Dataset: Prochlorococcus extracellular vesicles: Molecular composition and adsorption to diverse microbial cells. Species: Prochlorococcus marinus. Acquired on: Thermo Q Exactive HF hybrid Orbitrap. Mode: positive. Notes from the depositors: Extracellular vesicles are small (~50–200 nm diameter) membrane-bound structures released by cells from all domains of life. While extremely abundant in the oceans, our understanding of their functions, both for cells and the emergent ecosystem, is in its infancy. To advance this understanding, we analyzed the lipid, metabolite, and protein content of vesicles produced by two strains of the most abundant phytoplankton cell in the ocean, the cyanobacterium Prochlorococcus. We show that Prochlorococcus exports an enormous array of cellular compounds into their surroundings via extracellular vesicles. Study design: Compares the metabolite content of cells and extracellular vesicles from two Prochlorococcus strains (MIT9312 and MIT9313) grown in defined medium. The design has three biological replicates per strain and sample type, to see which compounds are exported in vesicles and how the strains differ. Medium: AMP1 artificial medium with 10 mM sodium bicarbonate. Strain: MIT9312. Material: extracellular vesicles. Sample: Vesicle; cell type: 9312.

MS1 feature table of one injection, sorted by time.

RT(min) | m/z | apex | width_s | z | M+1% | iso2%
1.71 | 492.323 | 9.6e4 | 11 | - | - | -
1.71 | 854.565 | 9.5e4 | 6 | - | - | -
1.71 | 96.922 | 9.5e4 | 6 | - | - | -
1.71 | 244.001 | 8.9e4 | 16 | - | - | -
1.71 | 715.453 | 8.9e4 | 5 | - | - | -
1.71 | 465.251 | 8.3e4 | 4 | - | - | -
1.71 | 535.257 | 8.2e4 | 5 | - | - | -
1.71 | 553.446 | 8.1e4 | 5 | - | - | -
1.71 | 169.980 | 7.7e4 | 11 | - | - | -
1.71 | 766.481 | 7.4e4 | 4 | - | - | -
1.71 | 710.497 | 7.2e4 | 5 | - | - | -
1.71 | 768.455 | 6.8e4 | 4 | - | - | -
1.71 | 799.426 | 6.6e4 | 5 | - | - | -
1.71 | 280.165 | 6.5e4 | 6 | - | - | -
1.73 | 785.445 | 5.2e5 | 7 | 1 | 39 | -
1.73 | 761.449 | 5.0e5 | 6 | 1 | 52 | 16
1.73 | 812.479 | 3.7e5 | 5 | - | - | -
1.73 | 777.446 | 3.7e5 | 5 | - | - | -
1.73 | 813.479 | 3.5e5 | 7 | 1 | 57 | -
1.73 | 783.433 | 2.2e5 | 5 | - | - | -
1.73 | 803.456 | 2.1e5 | 5 | - | - | -
1.73 | 740.425 | 1.7e5 | 5 | 1 | 40 | -
1.73 | 519.441 | 1.6e5 | 6 | - | - | -
1.73 | 309.242 | 1.4e5 | 7 | - | - | -
1.73 | 845.465 | 8.3e4 | 5 | - | - | -
1.73 | 216.086 | 6.0e4 | 6 | - | - | -
1.73 | 856.507 | 6.0e4 | 5 | - | - | -
1.73 | 169.072 | 5.4e4 | 73 | - | - | -
1.73 | 475.298 | 4.6e4 | 5 | - | - | -
1.74 | 401.172 | 3.1e5 | 6 | 1 | 23 | -
1.74 | 418.199 | 2.1e5 | 5 | - | - | -
1.74 | 728.424 | 1.7e5 | 6 | 1 | 42 | -
1.74 | 700.394 | 1.3e5 | 5 | - | - | -
1.74 | 712.394 | 1.1e5 | 6 | - | - | -
1.74 | 617.417 | 4.9e4 | 4 | - | - | -
1.76 | 365.207 | 8.6e4 | 13 | - | - | -
1.76 | 858.524 | 7.4e4 | 5 | - | - | -
1.76 | 244.191 | 6.2e4 | 102 | - | - | -
1.76 | 686.378 | 5.3e4 | 4 | - | - | -
1.77 | 474.233 | 2.6e5 | 5 | - | - | -
1.77 | 510.202 | 2.6e5 | 5 | - | - | -
1.77 | 490.176 | 2.3e5 | 5 | - | - | -
1.77 | 388.196 | 1.8e5 | 6 | - | - | -
1.77 | 577.280 | 1.6e5 | 7 | 1 | 37 | -
1.77 | 527.156 | 1.1e5 | 5 | - | - | -
1.77 | 240.142 | 8.6e4 | 15 | - | - | -
1.77 | 462.225 | 8.3e4 | 5 | - | - | -
1.77 | 122.547 | 7.6e4 | 8 | - | - | -
1.77 | 306.181 | 6.6e4 | 6 | - | - | -
1.77 | 479.260 | 6.5e4 | 9 | - | - | -
1.77 | 435.234 | 5.3e4 | 5 | - | - | -
1.77 | 256.165 | 4.2e4 | 8 | - | - | -
1.79 | 451.166 | 1.9e5 | 6 | - | - | -
1.79 | 591.260 | 1.5e5 | 7 | 1 | 48 | -
1.79 | 393.086 | 1.1e5 | 4 | - | - | -
1.79 | 589.256 | 1.0e5 | 5 | - | - | -
1.79 | 156.077 | 5.3e4 | 4 | - | - | -
1.81 | 493.113 | 2.2e5 | 6 | - | - | -
1.81 | 363.176 | 1.6e5 | 9 | - | - | -
1.81 | 471.131 | 1.2e5 | 5 | - | - | -
1.81 | 607.255 | 1.1e5 | 6 | - | - | -
1.81 | 402.212 | 8.2e4 | 5 | - | - | -
1.81 | 504.317 | 6.0e4 | 7 | - | - | -
1.81 | 169.097 | 5.6e4 | 8 | - | - | -
1.81 | 488.286 | 5.2e4 | 6 | - | - | -
1.82 | 312.040 | 3.3e5 | 9 | - | - | -
1.82 | 449.250 | 4.3e4 | 6 | - | - | -
1.84 | 293.191 | 4.2e5 | 6 | 2 | 32 | -
1.84 | 585.375 | 8.5e4 | 5 | - | - | -
1.86 | 587.454 | 1.8e5 | 12 | - | - | -
1.86 | 310.126 | 1.1e5 | 4 | - | - | -
1.86 | 347.181 | 9.6e4 | 4 | - | - | -
1.86 | 405.200 | 9.2e4 | 9 | - | - | -
1.86 | 493.277 | 5.8e4 | 6 | - | - | -
1.87 | 654.332 | 3.1e5 | 6 | 1 | 38 | -
1.87 | 684.203 | 2.8e5 | 6 | 1 | 60 | 50
1.87 | 574.325 | 2.4e5 | 6 | - | - | -
1.87 | 483.420 | 2.1e5 | 5 | - | - | -
1.87 | 610.184 | 2.1e5 | 7 | 1 | 60 | -
1.87 | 305.171 | 1.8e5 | 6 | - | - | -
1.87 | 758.222 | 1.8e5 | 7 | 1 | 74 | 51
1.87 | 628.194 | 1.7e5 | 5 | 1 | 48 | -
1.87 | 551.483 | 1.5e5 | 4 | - | - | -
1.87 | 343.199 | 1.5e5 | 7 | - | - | -
1.87 | 663.453 | 1.3e5 | 14 | - | - | -
1.87 | 575.428 | 1.2e5 | 5 | - | - | -
1.87 | 330.264 | 1.0e5 | 7 | - | - | -
1.87 | 388.175 | 9.6e4 | 5 | - | - | -
1.87 | 446.311 | 7.6e4 | 9 | - | - | -
1.87 | 313.237 | 7.1e4 | 6 | - | - | -
1.87 | 226.211 | 6.3e4 | 9 | - | - | -
1.87 | 537.167 | 6.0e4 | 7 | - | - | -
1.89 | 452.337 | 6.7e5 | 6 | 1 | 32 | -
1.89 | 436.342 | 4.1e5 | 6 | 1 | 26 | -
1.89 | 307.188 | 2.5e5 | 17 | - | - | -
1.89 | 121.029 | 2.2e5 | 5 | - | - | -
1.89 | 284.213 | 2.1e5 | 8 | - | - | -
1.89 | 394.346 | 2.0e5 | 5 | - | - | -
1.89 | 419.315 | 1.7e5 | 6 | - | - | -
1.89 | 415.357 | 1.3e5 | 4 | - | - | -
